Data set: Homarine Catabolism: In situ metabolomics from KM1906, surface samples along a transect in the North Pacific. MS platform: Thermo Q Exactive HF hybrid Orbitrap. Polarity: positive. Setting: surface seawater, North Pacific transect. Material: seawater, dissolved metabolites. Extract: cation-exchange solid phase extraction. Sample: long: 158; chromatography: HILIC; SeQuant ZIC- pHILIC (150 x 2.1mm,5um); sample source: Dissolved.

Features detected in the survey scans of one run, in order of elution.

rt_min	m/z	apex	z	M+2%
7.58	150.128	1.7e4	-	-
7.58	62.073	1.5e4	-	-
7.58	89.060	1.5e4	-	-
7.60	84.058	3.6e4	-	-
7.60	204.123	3.3e4	-	-
7.60	109.076	2.3e4	-	-
7.60	144.077	1.9e4	-	-
7.60	208.170	1.9e4	-	-
7.60	98.061	1.8e4	-	-
7.61	251.223	3.5e4	-	-
7.61	158.118	3.2e4	-	-
7.61	242.045	2.7e4	-	-
7.61	158.137	1.8e4	-	-
7.61	164.971	1.8e4	-	-
7.61	113.035	1.7e4	-	-
7.63	156.150	2.1e4	-	-
7.64	128.071	8.7e4	-	-
7.64	340.349	2.6e4	-	-
7.64	343.154	2.1e4	-	-
7.64	73.085	2.1e4	-	-
7.64	105.034	2.0e4	-	-
7.64	157.170	1.9e4	-	-
7.66	240.952	1.8e4	-	-
7.66	259.170	1.5e4	-	-
7.66	109.065	1.5e4	-	-
7.67	318.028	2.1e4	-	-
7.67	242.223	1.6e4	-	-
7.69	106.053	2.8e4	-	-
7.69	136.062	1.9e4	-	-
7.69	188.948	1.5e4	-	-
7.71	228.232	4.6e4	-	-
7.71	111.081	1.9e4	-	-
7.71	304.176	1.7e4	-	-
7.71	113.060	1.7e4	-	-
7.71	356.280	1.6e4	-	-
7.72	198.149	1.9e4	-	-
7.72	230.085	1.6e4	-	-
7.72	179.045	1.6e4	-	-
7.74	111.044	5.2e4	-	-
7.74	122.072	2.2e4	-	-
7.74	142.061	1.9e4	-	-
7.74	227.298	1.7e4	-	-
7.74	164.046	1.7e4	-	-
7.74	366.373	1.6e4	-	-
7.74	114.067	1.6e4	-	-
7.74	182.118	1.5e4	-	-
7.74	101.080	1.5e4	-	-
7.75	128.071	9.0e4	-	-
7.75	126.092	1.7e4	-	-
7.75	140.082	1.7e4	-	-
7.75	105.070	1.6e4	-	-
7.75	125.096	1.6e4	-	-
7.75	122.060	1.5e4	-	-
7.77	138.137	3.9e4	-	-
7.77	141.034	3.8e4	-	-
7.77	191.139	3.5e4	-	-
7.77	425.267	2.0e4	-	-
7.77	170.154	1.9e4	-	-
7.77	126.075	1.8e4	-	-
7.77	447.348	1.6e4	-	-
7.77	225.135	1.6e4	-	-
7.78	161.096	6.3e4	-	-
7.78	300.885	3.4e4	-	-
7.78	334.311	2.1e4	-	-
7.78	131.163	1.9e4	-	-
7.78	82.066	1.7e4	-	-
7.80	212.074	5.6e4	-	-
7.80	155.154	4.9e4	-	-
7.80	420.332	2.3e4	-	-
7.80	165.139	1.9e4	-	-
7.80	116.127	1.9e4	-	-
7.80	396.395	1.8e4	-	-
7.80	208.181	1.6e4	-	-
7.80	243.207	1.6e4	-	-
7.80	95.019	1.5e4	-	-
7.82	93.138	3.6e4	-	-
7.82	188.027	2.1e4	-	-
7.82	213.094	1.5e4	-	-
7.82	259.170	1.5e4	-	-
7.83	262.144	1.6e4	-	-
7.85	335.979	4.7e4	-	-
7.85	316.189	3.6e4	-	-
7.85	134.097	1.7e4	-	-
7.86	127.050	7.0e4	-	-
7.86	142.080	3.2e4	-	-
7.86	183.161	3.0e4	-	-
7.86	378.863	2.3e4	-	-
7.86	384.359	2.2e4	-	-
7.86	158.097	1.8e4	-	-
7.86	128.107	1.8e4	-	-
7.86	416.374	1.7e4	-	-
7.88	66.035	2.9e4	-	-
7.88	402.885	1.7e4	-	-
7.88	136.076	1.5e4	-	-
7.89	115.047	2.5e4	-	-
7.89	125.082	1.7e4	-	-
7.89	357.880	1.7e4	-	-
7.89	282.134	1.5e4	-	-
7.92	241.060	3.0e4	-	-
7.92	179.064	1.8e4	-	-
7.92	189.123	1.5e4	-	-
7.94	342.107	1.9e4	-	-
7.94	124.040	1.8e4	-	-
7.96	109.040	2.4e4	-	-
7.96	140.107	2.1e4	-	-
7.96	252.080	2.1e4	-	-
7.96	203.966	1.7e4	-	-
7.96	106.066	1.6e4	-	-
7.96	185.154	1.6e4	-	-
7.96	180.982	1.4e4	-	-
7.97	230.175	1.7e4	-	-
7.99	141.066	3.6e4	-	-
7.99	195.088	3.4e4	-	-
7.99	230.098	2.5e4	-	-
7.99	338.870	2.3e4	-	-
7.99	113.060	1.7e4	-	-
7.99	78.956	1.7e4	-	-
7.99	316.285	1.5e4	-	-
8.00	200.071	3.8e4	-	-
8.00	137.984	1.6e4	-	-
8.00	95.019	1.6e4	-	-
8.02	125.096	1.5e4	-	-
8.03	279.903	1.9e4	-	-
8.03	222.950	1.9e4	-	-
8.03	430.025	1.8e4	-	-
8.03	230.065	1.7e4	-	-
8.05	556.843	1.8e4	-	-
8.05	280.900	1.6e4	-	-
8.05	180.102	1.5e4	-	-
8.06	166.975	2.5e4	-	-
8.06	80.949	2.1e4	-	-
8.06	289.249	1.6e4	-	-
8.10	178.108	1.6e4	-	-
8.11	164.981	2.0e4	-	-
8.11	96.033	1.5e4	-	-
8.13	110.061	1.9e4	-	-
8.13	137.108	1.8e4	-	-
8.13	86.036	1.6e4	-	-
8.13	99.092	1.6e4	-	-
8.13	381.298	1.5e4	-	-
8.16	193.134	2.7e4	-	-
8.16	159.077	2.0e4	-	-
8.16	432.239	1.4e4	-	-
8.19	97.017	4.6e4	-	-
8.19	127.087	2.2e4	-	-
8.19	129.077	1.9e4	-	-
8.19	324.217	1.5e4	-	-
8.20	680.481	2.1e4	-	-
8.20	397.916	2.0e4	-	-
8.20	75.094	1.9e4	-	-
8.20	115.076	1.7e4	-	-
8.20	87.064	1.6e4	-	-
8.20	213.094	1.6e4	-	-
8.20	251.985	1.6e4	-	-
8.20	180.982	1.6e4	-	-
8.20	117.066	1.5e4	-	-
8.22	154.086	1.9e4	-	-
8.22	225.135	1.7e4	-	-
8.22	210.113	1.6e4	-	-
8.24	211.108	2.8e4	-	-
8.24	109.065	1.7e4	-	-
8.27	168.066	4.1e4	-	-
8.27	230.065	2.3e4	-	-
8.27	142.869	1.8e4	-	-
8.27	268.154	1.7e4	-	-
8.27	153.128	1.5e4	-	-
8.28	164.046	2.1e4	-	-
8.30	167.922	4.5e4	-	-
8.31	439.892	2.5e4	-	-
8.31	206.045	1.8e4	-	-
8.33	337.983	4.7e4	-	-
8.33	148.039	2.2e4	-	-
8.33	149.971	1.9e4	-	-
8.33	98.091	1.8e4	-	-
8.33	134.081	1.5e4	-	-
8.34	222.113	6.1e4	-	-
8.34	191.111	5.8e4	-	-
8.34	335.986	4.2e4	-	-
8.34	165.924	3.2e4	-	-
8.34	207.049	2.5e4	-	-
8.34	284.295	1.9e4	-	-
8.34	420.847	1.9e4	-	-
8.34	140.871	1.8e4	-	-
8.34	130.123	1.7e4	-	-
8.34	121.040	1.5e4	-	-
8.36	185.068	8.3e4	-	-
8.36	111.056	8.1e4	-	-
8.36	101.080	1.9e4	-	-
8.36	185.092	1.8e4	-	-
8.36	170.118	1.7e4	-	-
8.37	107.050	2.9e4	-	-
8.37	140.054	2.4e4	-	-
8.39	216.095	4.3e4	-	-
8.39	230.085	2.5e4	-	-
8.39	318.028	2.2e4	-	-
8.39	395.920	1.9e4	-	-
8.39	105.068	1.5e4	-	-
8.39	210.930	1.5e4	-	-
8.41	162.113	5.7e4	-	-
8.41	154.057	5.4e4	-	-
8.41	218.063	2.9e4	-	-
8.41	357.099	2.2e4	-	-
8.41	174.994	1.8e4	-	-
8.41	402.885	1.7e4	-	-
8.41	229.031	1.7e4	-	-
8.41	96.033	1.6e4	-	-
8.41	174.039	1.6e4	-	-
8.42	147.973	2.5e4	-	-
8.42	144.063	2.3e4	-	-
8.42	159.066	1.8e4	-	-
8.42	156.038	1.7e4	-	-
8.42	343.155	1.5e4	-	-
8.44	206.140	4.8e4	-	-
8.44	148.097	2.9e4	-	-
8.44	178.040	2.6e4	-	-
8.44	189.066	1.9e4	-	-
8.44	68.050	1.7e4	-	-
8.44	130.065	1.5e4	-	-
8.45	152.057	7.5e4	-	-
8.45	113.033	2.1e4	-	-
8.45	188.128	1.9e4	-	-
8.45	141.955	1.6e4	-	-
8.45	304.176	1.5e4	-	-
8.47	258.118	3.0e4	-	-
8.47	479.865	1.8e4	-	-
8.47	143.107	1.7e4	-	-
8.47	127.112	1.6e4	-	-
8.48	138.028	2.8e4	-	-
8.48	167.045	2.4e4	-	-
8.48	114.055	2.2e4	-	-
8.48	111.081	1.7e4	-	-
8.48	158.097	1.7e4	-	-
8.48	251.985	1.6e4	-	-
8.48	101.080	1.5e4	-	-
8.50	156.051	3.4e4	-	-
8.50	227.301	2.2e4	-	-
8.50	199.018	2.0e4	-	-
8.50	129.077	1.8e4	-	-
8.50	132.066	1.7e4	-	-
8.51	80.132	8.8e4	-	-
8.53	108.045	1.6e4	-	-
8.53	121.040	1.6e4	-	-
8.55	294.076	3.4e4	-	-
8.55	193.010	3.3e4	-	-
8.55	115.076	1.9e4	-	-
8.55	122.035	1.6e4	-	-
8.55	289.249	1.5e4	-	-
8.56	236.149	2.8e4	-	-
8.58	212.074	5.0e4	-	-
8.58	136.039	2.8e4	-	-
8.58	318.939	1.8e4	-	-
8.58	680.481	1.8e4	-	-
8.58	154.086	1.6e4	-	-
8.59	110.060	1.9e4	-	-
8.59	396.395	1.7e4	-	-
8.61	123.028	2.0e4	-	-
8.61	145.097	1.6e4	-	-
8.61	416.374	1.5e4	-	-
8.62	352.910	1.7e4	-	-
8.62	430.025	1.7e4	-	-
8.62	198.149	1.6e4	-	-
8.64	165.058	2.8e4	-	-
8.64	79.125	2.1e4	-	-
8.64	244.264	1.7e4	-	-
8.64	129.077	1.5e4	-	-
8.65	125.130	6.4e4	-	-
8.65	160.097	5.5e4	-	-
8.65	230.048	2.0e4	-	-
8.65	125.096	1.9e4	-	-
8.65	174.113	1.8e4	-	-
8.65	153.128	1.8e4	-	-
8.65	131.163	1.6e4	-	-
8.65	147.047	1.5e4	-	-
8.67	235.081	5.6e4	-	-
8.67	268.061	1.8e4	-	-
8.67	141.955	1.7e4	-	-
8.67	266.181	1.6e4	-	-
8.68	111.081	1.8e4	-	-
8.70	156.991	7.9e4	-	-
8.70	158.986	3.0e4	-	-
8.72	212.212	2.6e4	-	-
8.72	180.102	1.9e4	-	-
8.72	556.843	1.7e4	-	-
8.72	285.201	1.7e4	-	-
8.72	313.176	1.6e4	-	-
8.73	170.101	4.0e4	-	-
8.73	438.829	2.1e4	-	-
8.73	98.091	1.6e4	-	-
8.73	155.118	1.5e4	-	-
8.73	294.973	1.5e4	-	-
8.76	199.127	1.9e4	-	-
8.81	206.045	2.5e4	-	-
8.81	164.971	1.8e4	-	-
8.81	357.099	1.5e4	-	-
8.82	78.956	2.2e4	-	-
8.84	200.071	6.3e4	-	-
8.84	229.082	2.4e4	-	-
8.84	115.051	1.7e4	-	-
8.84	123.067	1.6e4	-	-
8.84	217.118	1.5e4	-	-
8.86	356.881	7.7e4	-	-
8.86	127.050	5.3e4	-	-
8.86	343.154	1.8e4	-	-
8.87	256.059	3.5e4	-	-
8.87	240.919	3.5e4	-	-
8.87	202.922	1.6e4	-	-
8.87	213.094	1.5e4	-	-
8.89	105.043	5.3e4	-	-
8.89	154.059	1.5e4	-	-
8.90	218.937	7.5e4	-	-
8.90	137.984	3.4e4	-	-
8.92	168.946	4.0e4	-	-
8.92	188.027	2.2e4	-	-
8.92	140.035	2.2e4	-	-
8.92	194.103	2.1e4	-	-
8.92	142.080	1.9e4	-	-
8.92	266.100	1.9e4	-	-
8.92	318.939	1.8e4	-	-
8.92	227.302	1.7e4	-	-
8.93	234.918	3.3e4	-	-
8.93	235.042	3.0e4	-	-
8.93	338.870	2.4e4	-	-
8.93	162.929	1.9e4	-	-
8.93	211.097	1.5e4	-	-
8.95	183.965	6.7e4	-	-
8.95	213.060	6.1e4	-	-
8.95	224.128	2.6e4	-	-
8.95	280.900	1.9e4	-	-
8.95	166.975	1.9e4	-	-
8.96	250.051	6.2e4	-	-
8.96	144.928	4.4e4	-	-
8.96	355.369	3.7e4	-	-
8.96	118.050	2.2e4	-	-
8.96	357.880	1.6e4	-	-
8.98	100.040	4.1e4	-	-
8.98	416.848	2.9e4	-	-
8.98	139.112	1.7e4	-	-
8.98	230.065	1.5e4	-	-
9.00	222.950	2.4e4	-	-
9.00	225.135	1.4e4	-	-
9.01	300.885	5.9e4	-	-
9.01	155.082	3.1e4	-	-
9.01	279.903	2.6e4	-	-
9.01	157.170	1.6e4	-	-
9.01	199.127	1.5e4	-	-
9.01	157.029	1.5e4	-	-
9.03	96.056	6.2e4	-	-
9.03	378.863	3.0e4	-	-
9.03	445.165	2.3e4	-	-
9.03	120.081	2.3e4	-	-
9.03	179.064	1.8e4	-	-
9.03	277.098	1.7e4	-	-
9.03	196.081	1.7e4	-	-
9.03	102.067	1.5e4	-	-
9.03	108.045	1.5e4	-	-
9.04	120.056	4.0e4	-	-
9.04	85.052	4.0e4	-	-
9.04	123.056	2.9e4	-	-
9.04	107.061	2.8e4	-	-
9.04	322.911	2.7e4	-	-
9.04	168.066	2.6e4	-	-
9.04	106.066	2.5e4	-	-
9.04	182.048	2.2e4	-	-
9.04	402.885	2.0e4	-	-
9.04	140.082	2.0e4	-	-
9.04	142.996	2.0e4	-	-
9.04	397.916	2.0e4	-	-
9.04	144.081	1.9e4	-	-
9.04	256.118	1.6e4	-	-
9.04	210.930	1.6e4	-	-
9.04	164.107	1.5e4	-	-
9.06	213.160	2.4e4	-	-
9.06	136.062	2.0e4	-	-
9.06	97.051	1.9e4	-	-
9.06	73.040	1.9e4	-	-
9.06	96.958	1.8e4	-	-
9.06	72.045	1.5e4	-	-
9.07	137.057	2.1e4	-	-
9.07	122.072	2.0e4	-	-
9.07	71.050	1.9e4	-	-
9.07	136.076	1.8e4	-	-
9.07	73.085	1.5e4	-	-
9.09	70.041	2.1e4	-	-
9.09	479.865	1.7e4	-	-
9.10	120.102	3.2e4	-	-
9.10	145.097	2.3e4	-	-
9.10	105.070	1.9e4	-	-
9.10	98.091	1.7e4	-	-
9.12	232.061	1.9e4	-	-
9.12	216.160	1.9e4	-	-
9.12	122.060	1.8e4	-	-
9.13	120.096	2.4e4	-	-
9.13	369.135	2.0e4	-	-
9.13	227.299	1.9e4	-	-
9.13	436.343	1.8e4	-	-
9.13	247.129	1.8e4	-	-
9.13	135.055	1.8e4	-	-
9.13	170.154	1.7e4	-	-
9.13	244.264	1.5e4	-	-
9.15	336.862	1.5e4	-	-
